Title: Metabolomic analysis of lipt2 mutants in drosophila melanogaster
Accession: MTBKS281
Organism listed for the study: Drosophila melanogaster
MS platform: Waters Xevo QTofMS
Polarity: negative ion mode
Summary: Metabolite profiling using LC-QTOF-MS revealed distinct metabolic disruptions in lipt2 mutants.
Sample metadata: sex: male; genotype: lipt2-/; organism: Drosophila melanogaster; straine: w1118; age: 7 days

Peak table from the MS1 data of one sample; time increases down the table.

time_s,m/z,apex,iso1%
889,114.051,6.1e0,-
890,541.109,1.5e1,-
890,152.875,1.4e1,-
890,194.079,1.3e1,-
890,543.111,1.2e1,-
891,285.206,2.7e1,-
891,155.863,8.1e0,-
891,567.306,8.1e0,-
893,241.179,2.6e1,-
893,365.201,2.3e1,-
893,197.811,7.1e0,-
893,688.487,6.1e0,-
893,92.929,1.5e1,-
894,119.033,2.2e1,-
894,74.942,1.9e1,-
894,135.046,7.1e0,-
895,774.548,1.3e1,-
895,60.017,5.1e0,-
896,559.292,1.3e1,-
896,343.256,1.2e1,-
896,529.264,6.0e0,-
897,418.228,2.8e1,-
897,519.253,2.6e1,-
897,182.990,2.3e1,-
897,222.084,1.0e1,-
897,178.852,4.1e0,-
898,472.330,2.1e1,-
898,464.298,1.6e1,-
899,440.105,1.5e1,-
900,132.900,2.0e1,-
900,231.871,1.3e1,-
900,156.993,1.3e1,-
900,137.891,1.3e1,-
900,766.510,8.3e0,-
900,152.879,6.1e0,-
901,378.284,2.4e1,-
901,519.364,9.3e0,-
901,114.054,6.0e0,-
902,775.544,2.5e1,-
902,153.866,1.8e1,-
